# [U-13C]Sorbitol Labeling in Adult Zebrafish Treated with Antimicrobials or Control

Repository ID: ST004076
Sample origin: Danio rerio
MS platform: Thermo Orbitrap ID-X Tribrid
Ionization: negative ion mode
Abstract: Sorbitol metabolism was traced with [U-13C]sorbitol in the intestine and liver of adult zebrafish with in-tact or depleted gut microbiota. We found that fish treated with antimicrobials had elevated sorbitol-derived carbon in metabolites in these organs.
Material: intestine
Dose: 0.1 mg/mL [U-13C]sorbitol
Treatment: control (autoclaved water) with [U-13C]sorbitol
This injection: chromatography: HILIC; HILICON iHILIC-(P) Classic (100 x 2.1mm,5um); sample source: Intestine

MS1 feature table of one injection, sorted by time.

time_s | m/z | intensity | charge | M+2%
152 | 127.040 | 1.4e4 | - | -
152 | 323.113 | 6.8e3 | 1 | -
152 | 157.123 | 6.6e4 | - | -
152 | 225.051 | 6.1e3 | - | -
152 | 101.061 | 4.0e3 | - | -
153 | 188.002 | 4.9e3 | - | -
153 | 473.275 | 4.5e3 | - | -
153 | 129.056 | 1.0e5 | 1 | -
153 | 357.101 | 1.2e4 | 1 | -
153 | 357.214 | 6.8e3 | - | -
153 | 371.230 | 5.4e3 | - | -
154 | 556.368 | 1.2e4 | 1 | -
155 | 233.012 | 1.2e4 | - | -
155 | 161.045 | 5.2e3 | - | -
155 | 116.935 | 4.8e3 | - | -
156 | 384.185 | 1.7e4 | 1 | 8
156 | 217.004 | 6.4e3 | - | -
156 | 111.009 | 6.4e3 | - | -
157 | 96.960 | 5.8e4 | - | -
157 | 299.008 | 4.3e3 | - | -
159 | 141.019 | 8.6e3 | - | -
159 | 327.135 | 5.6e3 | 1 | -
159 | 178.073 | 9.6e3 | - | -
159 | 247.112 | 9.0e3 | - | -
159 | 193.023 | 5.1e3 | - | -
160 | 112.017 | 4.8e3 | - | -
160 | 390.323 | 5.1e4 | 1 | -
160 | 215.049 | 7.5e3 | - | -
160 | 530.279 | 4.4e3 | - | -
161 | 99.009 | 1.8e4 | - | -
161 | 355.140 | 4.2e3 | - | -
163 | 465.323 | 2.5e4 | 1 | -
163 | 215.051 | 4.4e3 | - | -
163 | 215.140 | 8.0e3 | 1 | -
164 | 311.071 | 5.1e3 | - | -
165 | 99.009 | 2.1e4 | - | -
165 | 71.014 | 2.9e4 | - | -
165 | 226.998 | 5.5e3 | - | -
165 | 215.141 | 4.8e3 | 1 | -
166 | 348.160 | 4.2e3 | - | -
168 | 114.936 | 8.5e3 | - | -
168 | 96.969 | 6.8e3 | - | -
168 | 273.145 | 6.1e3 | - | -
168 | 246.008 | 8.7e4 | 1 | 2
168 | 146.966 | 6.3e4 | - | -
168 | 186.113 | 2.1e4 | 1 | -
168 | 190.054 | 1.8e4 | - | -
168 | 265.119 | 7.8e3 | 1 | -
168 | 263.013 | 7.8e3 | 1 | -
168 | 133.050 | 4.0e3 | - | -
169 | 99.009 | 3.9e4 | - | -
169 | 101.061 | 4.4e3 | - | -
170 | 374.291 | 5.8e3 | 1 | -
170 | 147.946 | 5.2e3 | - | -
171 | 377.310 | 4.0e4 | - | -
171 | 162.982 | 3.0e4 | - | -
171 | 120.038 | 2.4e4 | - | -
171 | 141.020 | 9.6e3 | - | -
171 | 316.187 | 9.4e3 | 1 | -
171 | 261.134 | 4.6e3 | - | -
171 | 94.981 | 5.2e4 | - | -
171 | 131.035 | 7.2e3 | - | -
172 | 101.024 | 1.5e4 | - | -
172 | 259.129 | 4.5e3 | - | -
172 | 156.998 | 4.3e3 | - | -
172 | 341.084 | 1.6e4 | 1 | 9
172 | 114.936 | 1.1e4 | - | -
172 | 145.087 | 6.4e3 | - | -
172 | 378.313 | 4.1e3 | - | -
173 | 272.059 | 5.7e3 | 1 | -
173 | 147.030 | 4.2e3 | - | -
174 | 73.030 | 4.1e4 | - | -
174 | 142.020 | 1.4e4 | - | -
175 | 187.024 | 4.8e3 | - | -
176 | 146.966 | 9.0e4 | - | -
176 | 146.908 | 1.4e4 | - | -
176 | 267.109 | 6.8e4 | 1 | -
176 | 498.326 | 4.2e4 | 1 | 4
176 | 99.009 | 3.8e4 | - | -
176 | 286.041 | 6.2e3 | - | -
176 | 143.991 | 5.5e3 | - | -
176 | 155.874 | 5.1e3 | - | -
176 | 76.970 | 4.4e3 | - | -
176 | 227.999 | 4.2e3 | 1 | -
177 | 157.123 | 4.9e4 | 1 | -
177 | 156.991 | 2.3e4 | 1 | -
177 | 159.066 | 7.5e3 | - | -
177 | 227.997 | 6.4e3 | 1 | -
177 | 148.906 | 5.8e3 | - | -
178 | 182.989 | 1.2e5 | - | -
179 | 268.031 | 4.4e3 | - | -
180 | 83.025 | 8.0e4 | 1 | -
180 | 300.193 | 1.3e4 | - | -
180 | 146.027 | 4.6e3 | - | -
181 | 99.009 | 3.8e4 | 1 | -
181 | 141.019 | 8.2e3 | - | -
182 | 156.001 | 7.1e3 | - | -
182 | 123.902 | 3.1e4 | - | -
183 | 293.151 | 2.5e4 | - | -
183 | 387.112 | 1.2e4 | - | -
183 | 302.151 | 5.3e3 | 1 | -
183 | 338.082 | 5.2e3 | 1 | -
183 | 133.992 | 2.6e4 | - | -
183 | 343.198 | 7.9e3 | - | -
183 | 125.024 | 4.2e3 | - | -
184 | 357.080 | 1.3e4 | 1 | 13
185 | 146.028 | 1.3e4 | - | -
185 | 207.087 | 4.4e3 | - | -
185 | 272.059 | 4.3e3 | - | -
186 | 357.214 | 1.0e4 | 1 | -
186 | 105.038 | 6.9e3 | - | -
186 | 237.091 | 6.8e3 | - | -
186 | 302.172 | 6.4e3 | - | -
186 | 318.149 | 6.0e3 | - | -
187 | 297.076 | 6.5e4 | 1 | 3
187 | 147.066 | 3.3e4 | - | -
187 | 105.038 | 6.0e3 | - | -
188 | 201.125 | 8.5e4 | 1 | -
188 | 177.023 | 8.6e4 | 1 | 2
188 | 268.101 | 2.6e4 | 1 | -
188 | 131.071 | 4.5e3 | - | -
189 | 231.135 | 3.6e4 | - | -
189 | 99.009 | 3.7e4 | - | -
189 | 146.028 | 2.9e4 | 1 | -
190 | 286.177 | 5.9e3 | - | -
191 | 127.004 | 5.0e4 | - | -
191 | 146.028 | 2.9e4 | - | -
192 | 212.002 | 8.4e4 | 1 | -
192 | 447.260 | 4.0e3 | 1 | -
192 | 98.061 | 9.4e3 | - | -
192 | 404.102 | 6.3e3 | 1 | -
193 | 137.035 | 5.8e3 | - | -
193 | 151.043 | 5.1e3 | - | -
194 | 142.051 | 3.5e4 | 1 | -
195 | 337.041 | 7.6e3 | 1 | -
195 | 127.004 | 1.1e5 | 1 | -
195 | 291.035 | 4.3e3 | - | -
197 | 229.028 | 7.4e3 | - | -
197 | 83.014 | 6.5e3 | - | -
198 | 243.011 | 5.2e3 | - | -
198 | 118.993 | 4.0e3 | - | -
199 | 350.164 | 4.7e3 | - | -
199 | 217.004 | 4.5e3 | - | -
199 | 266.089 | 1.5e4 | 1 | -
199 | 302.066 | 8.4e3 | - | -
199 | 201.125 | 5.4e3 | - | -
200 | 329.085 | 2.5e4 | - | -
200 | 265.119 | 5.9e3 | - | -
200 | 161.045 | 8.8e3 | - | -
201 | 197.044 | 4.8e3 | - | -
202 | 208.987 | 5.0e3 | - | -
202 | 229.062 | 5.0e4 | 1 | -
202 | 151.061 | 4.1e4 | - | -
202 | 197.042 | 7.8e3 | - | -
203 | 242.012 | 6.0e3 | - | -
203 | 403.140 | 4.9e3 | - | -
203 | 121.030 | 4.3e3 | - | -
204 | 99.009 | 3.8e4 | 1 | -
204 | 87.045 | 9.9e3 | - | -
204 | 315.119 | 8.3e3 | - | -
204 | 238.075 | 5.0e3 | - | -
204 | 195.087 | 4.5e3 | - | -
205 | 143.035 | 7.0e3 | - | -
205 | 175.024 | 4.2e3 | - | -
205 | 94.981 | 6.2e4 | - | -
205 | 318.094 | 7.0e3 | - | -
205 | 261.091 | 6.5e3 | - | -
205 | 76.970 | 4.8e3 | - | -
206 | 112.052 | 6.4e4 | 1 | -
207 | 322.087 | 3.5e4 | 1 | 5
208 | 110.976 | 9.3e4 | - | -
208 | 193.071 | 1.0e4 | 1 | -
209 | 253.093 | 4.9e4 | 1 | -
209 | 217.004 | 5.5e3 | - | -
209 | 227.140 | 4.8e3 | - | -
209 | 116.044 | 4.3e3 | - | -
210 | 111.009 | 1.6e4 | 1 | -
210 | 115.042 | 4.3e3 | - | -
211 | 121.030 | 7.9e3 | - | -
211 | 142.998 | 4.3e3 | - | -
211 | 277.056 | 5.5e3 | - | -
212 | 99.009 | 4.0e4 | - | -
212 | 235.108 | 8.9e3 | 1 | -
212 | 143.035 | 5.4e3 | - | -
212 | 185.043 | 4.4e3 | - | -
212 | 295.067 | 4.1e3 | - | -
212 | 141.020 | 9.6e3 | - | -
213 | 112.999 | 4.2e3 | - | -
213 | 246.080 | 4.1e3 | - | -
214 | 147.030 | 5.4e3 | - | -
214 | 99.020 | 5.8e3 | - | -
215 | 145.015 | 6.2e3 | - | -
217 | 73.030 | 7.3e4 | - | -
217 | 75.009 | 8.4e3 | - | -
217 | 98.025 | 5.4e3 | - | -
218 | 144.013 | 8.2e4 | 1 | -
218 | 73.030 | 6.9e4 | - | -
218 | 103.004 | 9.0e3 | - | -
218 | 185.009 | 7.3e3 | - | -
218 | 172.098 | 5.6e3 | - | -
218 | 210.044 | 5.5e3 | - | -
218 | 347.073 | 8.3e3 | - | -
218 | 116.934 | 4.2e3 | - | -
218 | 477.216 | 4.2e3 | 1 | -
219 | 100.023 | 6.5e4 | - | -
219 | 281.036 | 2.7e4 | 1 | -
219 | 245.066 | 4.5e3 | - | -
220 | 134.895 | 2.2e4 | - | -
220 | 243.070 | 6.0e3 | - | -
220 | 325.065 | 6.9e3 | 1 | -
220 | 136.891 | 4.8e3 | - | -
220 | 227.128 | 4.2e3 | - | -
221 | 110.025 | 4.8e3 | - | -
221 | 111.020 | 3.6e4 | - | -
222 | 185.009 | 1.5e4 | - | -
223 | 537.234 | 6.5e3 | - | -
223 | 131.071 | 1.3e4 | - | -
223 | 145.014 | 5.2e3 | - | -
224 | 122.025 | 1.7e4 | - | -
224 | 251.078 | 1.2e4 | - | -
225 | 182.989 | 1.0e5 | - | -
225 | 111.020 | 2.5e4 | - | -
225 | 331.078 | 8.6e3 | - | -
225 | 279.135 | 6.2e3 | - | -
225 | 147.029 | 4.9e3 | - | -
226 | 182.989 | 1.2e5 | - | -
226 | 99.009 | 3.8e4 | - | -
226 | 261.025 | 5.2e3 | - | -
227 | 123.902 | 3.1e4 | - | -
231 | 99.009 | 3.8e4 | - | -
231 | 136.028 | 6.7e3 | - | -
231 | 217.034 | 5.0e3 | - | -
231 | 142.999 | 5.2e3 | - | -
231 | 358.133 | 4.5e3 | - | -
231 | 475.201 | 4.2e3 | 1 | -
232 | 146.966 | 8.1e4 | - | -
232 | 92.025 | 1.1e4 | - | -
232 | 117.056 | 5.3e3 | - | -
232 | 115.040 | 4.2e3 | - | -
233 | 142.998 | 4.3e3 | - | -
234 | 173.082 | 3.5e4 | 1 | -
235 | 173.010 | 5.0e3 | - | -
235 | 125.900 | 1.0e4 | - | -
235 | 327.072 | 9.6e3 | 1 | -
235 | 141.020 | 6.8e3 | - | -
236 | 195.033 | 1.3e5 | 1 | 2
236 | 171.114 | 1.6e4 | - | -
237 | 357.102 | 1.6e5 | 1 | 2
237 | 87.045 | 6.0e3 | - | -
237 | 167.046 | 5.6e3 | - | -
237 | 147.030 | 5.5e3 | - | -
237 | 133.051 | 1.5e4 | - | -
237 | 173.009 | 1.4e4 | - | -
237 | 341.124 | 5.9e3 | 1 | -
237 | 248.975 | 5.3e3 | - | -
238 | 142.998 | 6.0e3 | - | -
238 | 119.033 | 4.9e3 | - | -
238 | 229.048 | 4.7e3 | - | -
238 | 131.035 | 1.4e4 | - | -
238 | 261.088 | 4.9e3 | - | -
238 | 174.056 | 4.5e3 | - | -
239 | 263.023 | 1.9e4 | 1 | -
239 | 205.098 | 8.7e3 | - | -
239 | 118.993 | 5.8e3 | - | -
239 | 143.035 | 5.4e3 | - | -
240 | 99.009 | 5.2e4 | - | -
240 | 68.996 | 2.0e4 | - | -
240 | 147.030 | 4.4e3 | - | -
241 | 193.072 | 2.6e4 | - | -
241 | 71.014 | 8.4e4 | - | -
243 | 220.064 | 8.8e3 | - | -
244 | 94.981 | 9.1e4 | - | -
244 | 99.009 | 5.7e4 | - | -
244 | 76.970 | 5.9e3 | - | -
244 | 142.998 | 5.1e3 | - | -
244 | 71.014 | 1.0e5 | 1 | -
244 | 215.128 | 6.5e3 | - | -
246 | 71.014 | 1.1e5 | 1 | -
246 | 139.037 | 7.8e3 | - | -
246 | 163.061 | 6.8e3 | - | -
247 | 228.993 | 3.4e4 | 1 | -
247 | 208.985 | 8.2e3 | - | -
248 | 188.986 | 2.6e4 | 1 | 5
248 | 147.030 | 4.9e3 | - | -
248 | 226.012 | 4.8e3 | - | -
248 | 305.012 | 4.7e3 | - | -
249 | 134.866 | 4.0e3 | - | -
250 | 135.031 | 6.7e3 | - | -
250 | 146.966 | 7.9e4 | - | -
251 | 103.040 | 6.1e4 | - | -
252 | 151.043 | 4.7e3 | 1 | -
252 | 201.124 | 3.8e4 | 1 | -
252 | 251.103 | 1.5e4 | - | -
252 | 217.003 | 1.3e4 | - | -
254 | 128.035 | 2.5e4 | 1 | -
254 | 126.905 | 8.7e3 | - | -
254 | 288.156 | 7.2e3 | - | -
254 | 103.040 | 7.3e4 | - | -
254 | 343.086 | 1.4e4 | 1 | -
254 | 141.020 | 1.1e4 | - | -
255 | 343.022 | 9.0e3 | - | -
255 | 169.098 | 7.4e3 | 1 | -
255 | 189.004 | 6.2e3 | - | -
258 | 147.030 | 4.2e3 | - | -
258 | 161.913 | 1.0e4 | - | -
258 | 116.072 | 9.3e3 | - | -
258 | 273.076 | 4.4e3 | - | -
259 | 103.040 | 1.1e5 | - | -
259 | 143.991 | 1.1e4 | - | -
259 | 209.949 | 9.1e3 | 1 | 14
259 | 334.133 | 5.3e3 | - | -
259 | 101.061 | 4.2e3 | - | -
259 | 200.052 | 4.0e3 | - | -
260 | 187.024 | 9.5e3 | - | -
260 | 124.984 | 3.4e4 | - | -
260 | 231.943 | 8.9e3 | - | -
260 | 162.940 | 5.6e3 | - | -
261 | 225.926 | 4.5e3 | - | -
261 | 146.968 | 4.0e3 | - | -
262 | 256.019 | 7.0e3 | - | -
262 | 254.007 | 4.6e3 | - | -
262 | 449.185 | 4.0e3 | 1 | -
263 | 99.009 | 2.4e4 | - | -
263 | 132.012 | 4.0e4 | - | -
264 | 147.066 | 1.7e4 | - | -
264 | 318.167 | 8.6e3 | - | -
264 | 254.008 | 5.0e3 | - | -
264 | 237.009 | 4.4e3 | - | -
265 | 83.025 | 5.9e3 | - | -
266 | 253.031 | 1.5e4 | 1 | -
266 | 117.019 | 7.3e3 | - | -
267 | 217.119 | 6.9e4 | - | -
267 | 389.091 | 1.4e4 | 1 | -
267 | 221.030 | 9.3e3 | - | -
267 | 121.031 | 4.1e3 | - | -
268 | 174.956 | 4.3e3 | - | -
269 | 99.009 | 4.9e4 | - | -
269 | 187.109 | 1.4e4 | 1 | -
271 | 281.099 | 1.4e4 | - | -
271 | 185.043 | 6.1e3 | - | -
271 | 278.114 | 5.2e3 | - | -
272 | 99.009 | 5.9e4 | - | -
272 | 130.051 | 1.4e4 | - | -
273 | 88.040 | 1.1e4 | - | -
273 | 142.998 | 4.8e3 | - | -
273 | 226.997 | 8.0e4 | 1 | 18
275 | 190.035 | 8.4e3 | - | -
276 | 214.022 | 1.1e4 | 1 | -
277 | 89.024 | 1.2e5 | - | -
277 | 219.108 | 4.5e3 | - | -
277 | 263.023 | 6.1e4 | 1 | 5
277 | 179.067 | 6.0e3 | - | -
277 | 208.985 | 5.6e3 | - | -
277 | 96.970 | 4.2e3 | - | -
278 | 248.975 | 4.6e3 | - | -
278 | 99.045 | 5.7e3 | - | -
278 | 226.012 | 4.8e3 | - | -
278 | 191.019 | 4.6e3 | - | -
279 | 180.030 | 8.4e3 | - | -
279 | 178.097 | 5.0e3 | - | -
280 | 152.048 | 1.1e4 | - | -
280 | 147.030 | 8.7e3 | - | -
280 | 133.050 | 5.1e3 | - | -
280 | 160.061 | 4.9e3 | - | -
280 | 143.035 | 1.2e5 | 1 | -
280 | 111.009 | 2.3e4 | 1 | -
280 | 112.988 | 5.2e3 | - | -
280 | 117.056 | 4.8e3 | - | -
281 | 102.056 | 7.8e4 | 1 | -
281 | 99.009 | 6.5e4 | - | -
281 | 165.019 | 3.8e4 | 1 | -
281 | 173.009 | 1.3e4 | 1 | -
281 | 99.045 | 8.4e3 | - | -
281 | 141.020 | 6.2e3 | - | -
281 | 121.030 | 4.8e3 | 1 | -
281 | 162.077 | 4.4e3 | - | -
281 | 210.044 | 8.8e3 | 1 | -
281 | 119.037 | 8.6e3 | - | -
281 | 244.130 | 6.7e3 | - | -
281 | 147.030 | 5.6e3 | - | -
281 | 119.038 | 5.0e3 | - | -
282 | 88.041 | 5.1e3 | - | -
282 | 210.046 | 4.9e3 | 1 | -
282 | 178.072 | 4.1e3 | - | -
283 | 71.014 | 7.4e3 | - | -
286 | 206.105 | 9.9e3 | - | -
286 | 250.078 | 8.1e3 | 1 | -
286 | 176.089 | 4.9e3 | - | -
286 | 206.103 | 1.7e4 | - | -
286 | 250.075 | 1.6e4 | 1 | -
287 | 384.153 | 4.6e4 | 1 | 3
287 | 151.027 | 7.2e3 | - | -
287 | 89.031 | 4.7e3 | - | -
287 | 89.009 | 4.4e3 | - | -
287 | 280.067 | 4.0e3 | - | -
288 | 135.031 | 1.1e4 | 1 | -
288 | 165.021 | 7.9e3 | - | -
288 | 89.032 | 4.8e3 | - | -
288 | 89.017 | 4.2e3 | - | -
288 | 201.040 | 4.0e3 | - | -
